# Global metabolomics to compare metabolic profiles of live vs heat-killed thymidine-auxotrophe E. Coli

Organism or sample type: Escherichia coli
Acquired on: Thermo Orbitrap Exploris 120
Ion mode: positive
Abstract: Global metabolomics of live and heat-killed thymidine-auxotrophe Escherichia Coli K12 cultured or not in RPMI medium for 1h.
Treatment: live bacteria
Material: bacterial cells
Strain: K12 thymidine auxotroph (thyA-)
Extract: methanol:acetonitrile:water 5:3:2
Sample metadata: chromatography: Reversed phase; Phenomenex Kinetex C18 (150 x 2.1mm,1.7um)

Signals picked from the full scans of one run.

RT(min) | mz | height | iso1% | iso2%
3.34 | 85.076 | 2.5e6 | - | -
3.34 | 99.055 | 1.1e6 | - | -
3.35 | 144.982 | 2.6e6 | - | -
3.36 | 111.020 | 4.1e6 | - | -
3.37 | 124.087 | 3.2e6 | - | -
3.38 | 153.139 | 1.5e6 | - | -
3.39 | 102.128 | 1.7e6 | - | -
3.39 | 112.018 | 1.7e6 | - | -
3.40 | 111.020 | 4.1e6 | - | -
3.42 | 112.018 | 1.6e6 | - | -
3.44 | 111.020 | 3.8e6 | - | -
3.44 | 186.981 | 7.9e5 | - | -
3.47 | 99.055 | 1.5e6 | - | -
3.47 | 83.061 | 1.6e6 | - | -
3.49 | 130.159 | 2.1e6 | - | -
3.49 | 112.018 | 1.7e6 | - | -
3.49 | 69.045 | 1.7e6 | - | -
3.49 | 102.128 | 1.6e6 | - | -
3.50 | 85.076 | 1.7e6 | - | -
3.52 | 111.020 | 4.3e6 | - | -
3.52 | 184.986 | 1.9e6 | - | -
3.52 | 102.128 | 1.6e6 | - | -
3.52 | 153.139 | 1.4e6 | - | -
3.53 | 111.020 | 4.2e6 | - | -
3.53 | 85.076 | 2.5e6 | - | -
3.53 | 81.045 | 2.5e6 | - | -
3.53 | 99.055 | 1.7e6 | - | -
3.54 | 536.166 | 5.7e6 | 45 | 25
3.54 | 102.128 | 1.5e6 | - | -
3.56 | 85.076 | 2.0e6 | 5 | -
3.56 | 610.184 | 8.5e5 | 48 | 31
3.57 | 85.076 | 2.8e6 | 3 | -
3.57 | 81.045 | 2.4e6 | 3 | -
3.57 | 163.098 | 8.0e5 | - | -
3.57 | 83.061 | 2.0e6 | - | -
3.59 | 124.087 | 3.9e6 | - | -
3.59 | 113.071 | 1.4e6 | - | -
3.62 | 226.951 | 1.1e6 | - | -
3.63 | 111.020 | 3.3e6 | - | -
3.63 | 102.128 | 1.9e6 | - | -
3.66 | 130.159 | 3.3e6 | - | -
3.66 | 158.964 | 8.8e5 | - | -
3.67 | 102.128 | 2.4e6 | - | -
3.69 | 130.159 | 5.1e6 | 9 | -
3.69 | 69.045 | 2.5e6 | 2 | -
3.69 | 90.977 | 1.3e6 | - | -
3.69 | 294.939 | 8.7e5 | 5 | -
3.69 | 226.951 | 4.1e6 | 3 | 1
3.69 | 102.128 | 3.7e6 | 6 | -
3.69 | 153.139 | 2.4e6 | 10 | -
3.69 | 150.128 | 1.9e6 | 11 | -
3.69 | 88.112 | 1.8e6 | 4 | -
3.69 | 216.923 | 1.5e6 | - | -
3.69 | 158.964 | 1.4e6 | - | -
3.69 | 213.142 | 1.3e6 | 10 | 3
3.69 | 122.097 | 1.1e6 | 8 | -
3.69 | 362.926 | 9.0e5 | 6 | -
3.70 | 144.982 | 4.9e6 | 4 | 48
3.70 | 74.096 | 1.7e6 | - | -
3.70 | 762.626 | 1.1e6 | 26 | 54
3.70 | 760.619 | 8.5e5 | 52 | -
3.71 | 85.076 | 2.6e6 | - | -
3.71 | 81.045 | 1.9e6 | - | -
3.71 | 112.018 | 2.7e6 | - | -
3.72 | 740.644 | 3.0e6 | 28 | 57
3.72 | 738.637 | 2.4e6 | 54 | -
3.72 | 718.539 | 1.5e6 | 44 | 11
3.72 | 736.630 | 1.4e6 | - | -
3.72 | 90.507 | 1.2e6 | - | -
3.72 | 737.634 | 1.1e6 | - | -
3.73 | 393.298 | 7.4e6 | 23 | 3
3.73 | 371.316 | 1.7e6 | 21 | -
3.73 | 94.546 | 1.2e6 | - | -
3.74 | 99.512 | 1.9e7 | - | -
3.74 | 82.537 | 3.8e6 | - | -
3.74 | 73.532 | 1.5e6 | - | -
3.74 | 114.558 | 9.0e5 | - | -
3.74 | 98.512 | 2.4e7 | - | -
3.74 | 89.507 | 2.4e7 | - | -
3.74 | 94.045 | 1.0e7 | - | -
3.74 | 223.988 | 5.2e6 | 6 | 6
3.74 | 113.964 | 3.1e6 | - | -
3.74 | 167.013 | 2.9e6 | - | -
3.74 | 151.035 | 1.5e6 | 13 | 17
3.74 | 95.044 | 1.2e6 | - | -
3.74 | 94.546 | 8.9e5 | - | -
3.74 | 110.020 | 5.8e7 | 0 | 101
3.74 | 184.986 | 2.7e7 | 5 | 37
3.74 | 90.507 | 1.7e7 | - | -
3.74 | 111.522 | 1.3e7 | - | -
3.74 | 100.510 | 9.0e6 | - | -
3.74 | 289.889 | 1.0e6 | - | -
3.74 | 181.014 | 1.0e6 | - | -
3.74 | 161.970 | 1.0e6 | - | -
3.74 | 119.528 | 1.0e6 | - | -
3.74 | 174.957 | 1.0e6 | - | -
3.74 | 142.991 | 1.0e6 | - | -
3.74 | 120.026 | 9.4e5 | - | -
3.74 | 91.009 | 8.4e5 | - | -
3.74 | 108.518 | 8.4e5 | - | -
3.75 | 111.020 | 1.4e8 | 0 | 6
3.75 | 99.512 | 2.3e7 | - | -
3.75 | 131.534 | 2.0e7 | - | -
3.75 | 139.988 | 1.2e7 | 5 | 39
3.75 | 207.018 | 1.0e7 | 6 | 38
3.75 | 132.531 | 8.1e6 | - | -
3.75 | 91.505 | 5.6e6 | - | -
3.75 | 112.520 | 4.9e6 | - | -
3.75 | 165.991 | 3.7e6 | 4 | 34
3.75 | 112.518 | 2.7e6 | - | -
3.75 | 140.996 | 2.7e6 | - | -
3.75 | 184.002 | 2.4e6 | - | -
3.75 | 98.014 | 2.2e6 | - | -
3.75 | 143.959 | 2.0e6 | - | -
3.75 | 89.008 | 2.0e6 | - | -
3.75 | 202.078 | 1.5e6 | - | -
3.75 | 188.979 | 1.4e6 | - | -
3.75 | 181.988 | 1.4e6 | 20 | -
3.75 | 102.536 | 1.3e6 | - | -
3.75 | 330.916 | 1.3e6 | - | -
3.75 | 133.530 | 1.2e6 | - | -
3.75 | 117.960 | 9.4e5 | - | -
3.75 | 140.962 | 8.6e5 | - | -
3.75 | 110.020 | 1.1e8 | 0 | 51
3.75 | 90.526 | 8.8e6 | - | -
3.75 | 109.522 | 5.5e6 | 6 | 91
3.75 | 122.547 | 3.6e6 | - | -
3.75 | 156.991 | 3.0e6 | 7 | 45
3.75 | 125.986 | 2.9e6 | - | -
3.75 | 132.035 | 2.4e6 | - | -
3.75 | 114.017 | 2.3e6 | - | -
3.75 | 115.964 | 2.2e6 | - | -
3.75 | 88.509 | 2.1e6 | - | -
3.75 | 226.012 | 1.8e6 | - | -
3.75 | 124.087 | 1.7e6 | - | -
3.75 | 185.983 | 1.2e6 | 14 | 39
3.75 | 271.916 | 1.1e6 | - | -
3.75 | 113.071 | 1.1e6 | - | -
3.75 | 397.785 | 1.1e6 | 39 | -
3.75 | 100.014 | 1.1e6 | - | -
3.75 | 396.781 | 1.1e6 | 37 | -
3.75 | 100.011 | 9.3e5 | - | -
3.75 | 398.787 | 8.4e5 | 39 | -
3.75 | 99.056 | 8.0e5 | - | -
3.76 | 98.512 | 5.2e7 | - | -
3.76 | 102.034 | 2.2e7 | - | -
3.76 | 81.521 | 6.2e6 | - | -
3.76 | 101.509 | 1.2e6 | - | -
3.76 | 184.485 | 8.3e5 | - | -
3.76 | 89.507 | 4.5e7 | - | -
3.76 | 109.023 | 8.8e6 | 2 | 14
3.76 | 109.524 | 8.6e5 | - | -
3.77 | 110.020 | 1.4e8 | 0 | 30
3.77 | 90.009 | 3.4e6 | - | -
3.77 | 287.889 | 3.0e6 | - | -
3.77 | 328.915 | 2.1e6 | 9 | -
3.77 | 89.507 | 6.2e7 | - | -
3.77 | 182.985 | 3.7e7 | 5 | -
3.77 | 154.990 | 3.0e7 | 4 | -
3.77 | 141.959 | 1.3e7 | 4 | -
3.77 | 110.522 | 1.3e7 | - | -
3.77 | 130.533 | 5.0e6 | - | -
3.77 | 205.017 | 4.5e6 | 8 | -
3.77 | 159.969 | 3.4e6 | - | -
3.77 | 119.014 | 3.3e6 | - | -
3.77 | 88.509 | 3.1e6 | - | -
3.77 | 163.991 | 2.5e6 | 11 | -
3.77 | 180.990 | 2.1e6 | 14 | -
3.77 | 110.519 | 2.0e6 | - | -
3.77 | 138.995 | 1.2e6 | - | -
3.77 | 178.991 | 1.0e6 | - | -
3.78 | 109.023 | 8.7e6 | 2 | -
3.78 | 97.515 | 3.7e6 | - | -
3.78 | 152.995 | 1.6e6 | - | -
3.78 | 165.983 | 1.3e6 | - | -
3.78 | 108.023 | 9.3e5 | - | -
3.78 | 183.986 | 8.6e5 | - | -
3.78 | 98.512 | 6.2e7 | - | -
3.78 | 113.964 | 1.6e7 | - | -
3.78 | 130.522 | 3.9e6 | - | -
3.78 | 195.993 | 2.5e6 | 7 | -
3.78 | 98.512 | 6.3e7 | - | -
3.78 | 99.512 | 1.4e7 | - | -
3.78 | 116.524 | 1.4e6 | - | -
3.79 | 172.956 | 3.6e6 | 5 | 32
3.79 | 183.988 | 1.5e6 | - | -
3.79 | 126.972 | 1.1e6 | - | -
3.80 | 89.507 | 5.7e7 | - | -
3.80 | 110.521 | 3.2e6 | - | -
3.80 | 167.999 | 1.7e6 | - | -
3.80 | 140.951 | 9.8e5 | - | -
3.80 | 84.081 | 1.7e6 | - | -
3.80 | 115.964 | 1.3e6 | - | -
3.80 | 318.887 | 7.9e5 | - | -
3.81 | 110.020 | 1.1e8 | - | -
3.81 | 89.507 | 5.3e7 | - | -
3.81 | 68.993 | 2.0e6 | - | -
3.82 | 99.512 | 6.4e6 | - | -
3.82 | 90.007 | 1.2e6 | - | -
3.83 | 282.910 | 1.4e6 | 18 | -
3.83 | 68.993 | 1.6e6 | - | -
3.84 | 98.512 | 5.9e7 | - | -
3.84 | 118.528 | 3.0e6 | - | -
3.85 | 158.003 | 8.6e5 | - | -
3.86 | 98.512 | 5.9e7 | - | -
3.86 | 97.515 | 3.8e6 | - | -
3.86 | 90.507 | 2.5e6 | - | -
3.86 | 110.020 | 1.1e8 | - | -
3.86 | 154.990 | 2.1e7 | - | -
3.86 | 156.991 | 1.2e6 | - | -
3.87 | 98.512 | 5.8e7 | - | -
3.87 | 89.507 | 4.7e7 | - | -
3.87 | 131.974 | 2.2e6 | - | -
3.87 | 111.969 | 9.9e5 | - | -
3.88 | 110.020 | 9.7e7 | - | -
3.88 | 90.507 | 2.3e6 | - | -
3.88 | 77.999 | 1.7e6 | - | -
3.89 | 98.512 | 5.8e7 | - | -
3.89 | 99.014 | 4.3e6 | - | -
3.90 | 89.507 | 4.7e7 | - | -
3.91 | 89.507 | 4.7e7 | - | -
3.91 | 131.974 | 2.3e6 | - | -
3.91 | 110.020 | 9.3e7 | - | -
3.91 | 98.512 | 6.0e7 | - | -
3.91 | 111.020 | 1.9e7 | - | -
3.91 | 109.023 | 6.0e6 | - | -
3.91 | 97.515 | 4.0e6 | - | -
3.91 | 68.993 | 1.7e6 | - | -
3.91 | 77.999 | 1.4e6 | - | -
3.92 | 89.507 | 4.5e7 | - | -
3.92 | 202.078 | 1.4e6 | - | -
3.92 | 115.964 | 9.5e5 | - | -
3.92 | 110.020 | 9.4e7 | - | -
3.92 | 113.964 | 1.4e7 | - | -
3.93 | 118.528 | 2.3e6 | - | -
3.94 | 89.507 | 4.5e7 | - | -
3.94 | 97.515 | 3.8e6 | - | -
3.94 | 113.964 | 1.7e7 | - | -
3.94 | 184.986 | 1.8e6 | - | -
3.94 | 99.012 | 1.5e6 | - | -
3.95 | 89.507 | 4.8e7 | - | -
3.95 | 131.974 | 2.5e6 | - | -
3.95 | 201.008 | 1.7e6 | - | -
3.95 | 68.993 | 1.7e6 | - | -
3.95 | 141.959 | 8.4e6 | - | -
3.95 | 199.988 | 2.0e6 | - | -
3.95 | 77.999 | 1.8e6 | - | -
3.96 | 98.512 | 6.2e7 | 0 | -
3.96 | 119.536 | 1.5e6 | - | -
3.96 | 110.020 | 8.9e7 | - | -
3.96 | 97.515 | 3.9e6 | - | -
3.96 | 88.509 | 2.7e6 | - | -
3.97 | 111.522 | 1.3e6 | - | -
3.97 | 115.964 | 8.8e5 | - | -
3.98 | 118.528 | 2.5e6 | - | -
3.98 | 169.977 | 1.3e6 | - | -
3.98 | 182.985 | 1.7e7 | - | -
3.98 | 113.964 | 1.6e7 | - | -
3.98 | 158.961 | 6.8e6 | 4 | -
3.98 | 159.969 | 2.7e6 | - | -
3.98 | 201.008 | 1.8e6 | 9 | -
3.98 | 77.999 | 1.8e6 | - | -
3.98 | 90.507 | 1.5e6 | - | -
3.99 | 98.512 | 6.2e7 | - | -
3.99 | 89.507 | 4.7e7 | - | -
3.99 | 186.956 | 2.5e6 | 6 | -
3.99 | 111.522 | 1.4e6 | - | -
3.99 | 128.951 | 8.3e5 | - | -
3.99 | 304.892 | 8.2e5 | 7 | -
4.00 | 98.512 | 5.9e7 | 0 | -
4.00 | 110.522 | 5.9e6 | - | -
4.01 | 89.507 | 4.3e7 | 0 | -
4.01 | 90.526 | 2.1e6 | - | -
4.01 | 171.993 | 1.3e6 | - | -
4.01 | 184.986 | 1.2e6 | - | -
4.01 | 90.507 | 1.2e6 | - | -
4.01 | 68.993 | 1.4e6 | - | -
4.01 | 89.507 | 3.8e7 | - | -
4.01 | 112.018 | 5.3e6 | - | -
4.02 | 102.034 | 3.1e6 | - | -
4.02 | 98.512 | 5.7e7 | - | -
4.02 | 97.515 | 3.3e6 | - | -
4.03 | 89.507 | 4.0e7 | 3 | -
4.03 | 176.972 | 1.1e6 | 5 | -
4.04 | 110.020 | 6.3e7 | - | -
4.04 | 77.999 | 1.6e6 | - | -
4.05 | 81.521 | 9.4e5 | - | -
4.05 | 110.020 | 5.6e7 | - | -
4.05 | 88.509 | 2.2e6 | - | -
4.05 | 111.522 | 8.3e5 | - | -
4.06 | 102.034 | 2.7e6 | - | -
4.06 | 118.528 | 1.7e6 | - | -
4.06 | 77.999 | 1.4e6 | - | -
4.06 | 111.020 | 9.0e6 | - | -
4.06 | 99.513 | 2.7e6 | - | -
4.06 | 89.507 | 3.2e7 | - | -
4.06 | 202.078 | 1.2e6 | - | -
4.07 | 90.507 | 1.1e6 | - | -
4.09 | 102.034 | 2.3e6 | - | -
4.10 | 89.507 | 2.6e7 | - | -
4.10 | 109.023 | 2.5e6 | - | -
4.11 | 110.522 | 3.2e6 | - | -
4.11 | 81.521 | 9.9e5 | - | -
4.11 | 98.512 | 3.9e7 | - | -
4.12 | 89.507 | 2.6e7 | - | -
4.12 | 98.512 | 4.0e7 | - | -
4.12 | 88.509 | 1.4e6 | - | -
4.12 | 118.528 | 1.3e6 | - | -
4.12 | 90.507 | 8.3e5 | - | -
4.13 | 112.018 | 2.4e6 | - | -
4.13 | 176.972 | 9.7e5 | - | -
4.14 | 89.507 | 2.4e7 | - | -
4.14 | 81.521 | 9.5e5 | - | -
4.14 | 90.526 | 2.2e6 | - | -
4.15 | 97.515 | 2.2e6 | - | -
4.15 | 99.014 | 2.0e6 | - | -
4.15 | 102.034 | 2.0e6 | - | -
4.15 | 77.999 | 1.0e6 | - | -
4.16 | 89.507 | 2.2e7 | - | -
4.17 | 99.512 | 2.6e6 | - | -
4.17 | 97.515 | 1.9e6 | - | -
4.18 | 98.512 | 2.9e7 | - | -
4.18 | 89.507 | 2.0e7 | 0 | -
4.18 | 111.020 | 6.0e6 | - | -
4.18 | 118.528 | 1.1e6 | - | -
4.19 | 111.020 | 5.9e6 | - | -
4.20 | 89.507 | 1.7e7 | - | -
4.20 | 99.512 | 2.5e6 | - | -
4.21 | 109.023 | 1.3e6 | 2 | -
4.21 | 81.521 | 9.4e5 | - | -
4.22 | 89.507 | 1.7e7 | - | -
4.22 | 102.034 | 1.6e6 | - | -
4.23 | 97.515 | 1.4e6 | - | -
4.24 | 111.020 | 4.7e6 | - | -
4.24 | 186.956 | 1.1e6 | - | -
4.24 | 99.512 | 2.3e6 | - | -
4.24 | 109.023 | 9.8e5 | 3 | -
4.25 | 98.512 | 2.3e7 | - | -
4.25 | 110.020 | 1.6e7 | - | -
4.25 | 89.507 | 1.5e7 | 3 | -
4.25 | 112.018 | 1.6e6 | - | -
4.26 | 90.526 | 2.1e6 | - | -
4.26 | 111.020 | 3.7e6 | - | -
4.26 | 118.528 | 8.6e5 | - | -
4.27 | 89.507 | 1.4e7 | - | -
4.28 | 99.513 | 2.1e6 | - | -
4.28 | 159.969 | 1.1e6 | - | -
4.28 | 202.078 | 9.8e5 | - | -
4.29 | 100.510 | 9.1e5 | - | -
4.29 | 89.507 | 1.2e7 | - | -
4.30 | 98.512 | 2.0e7 | - | -
4.30 | 110.020 | 1.2e7 | - | -
4.30 | 90.526 | 2.0e6 | - | -
4.31 | 84.081 | 1.2e6 | - | -
4.31 | 110.020 | 1.1e7 | - | -
4.32 | 89.507 | 1.3e7 | 0 | -
4.32 | 81.521 | 8.9e5 | - | -
4.32 | 159.969 | 9.1e5 | - | -
4.36 | 98.512 | 1.7e7 | 0 | -
4.36 | 111.020 | 3.1e6 | - | -
4.37 | 98.512 | 1.7e7 | 0 | -
4.37 | 89.507 | 1.1e7 | - | -
4.37 | 90.526 | 2.1e6 | - | -
4.39 | 89.507 | 1.0e7 | - | -
4.40 | 89.507 | 9.9e6 | - | -
4.40 | 110.020 | 7.5e6 | - | -
4.40 | 97.515 | 9.7e5 | - | -
4.40 | 81.521 | 8.5e5 | - | -
4.40 | 99.512 | 1.8e6 | - | -
4.40 | 102.034 | 9.1e5 | - | -
4.41 | 110.020 | 6.7e6 | - | -
4.41 | 111.020 | 2.1e6 | - | -
4.41 | 89.507 | 9.3e6 | - | -
4.42 | 98.512 | 1.5e7 | - | -
4.43 | 98.512 | 1.4e7 | - | -
4.43 | 110.020 | 6.0e6 | - | -
4.43 | 111.020 | 2.1e6 | - | -
4.44 | 113.964 | 2.1e6 | - | -
4.44 | 90.526 | 1.9e6 | - | -
4.44 | 158.961 | 2.2e6 | - | -
4.44 | 102.034 | 8.8e5 | - | -
4.44 | 81.521 | 8.6e5 | - | -
4.45 | 98.512 | 1.4e7 | - | -
4.45 | 89.507 | 8.7e6 | - | -
4.47 | 111.020 | 2.1e6 | - | -
4.47 | 90.526 | 1.7e6 | - | -
4.47 | 89.507 | 8.8e6 | - | -
4.48 | 98.512 | 1.3e7 | 12 | -
4.48 | 90.526 | 1.9e6 | - | -
4.49 | 110.020 | 5.1e6 | - | -
4.49 | 89.507 | 8.2e6 | 0 | -
4.51 | 154.990 | 1.2e6 | - | -
4.53 | 89.507 | 7.7e6 | - | -
4.53 | 110.020 | 4.5e6 | - | -
4.53 | 98.512 | 1.3e7 | - | -
4.53 | 90.526 | 1.8e6 | - | -
4.54 | 89.507 | 7.4e6 | - | -
4.55 | 113.964 | 1.6e6 | - | -
4.55 | 84.081 | 1.3e6 | - | -
4.56 | 111.020 | 1.5e6 | - | -
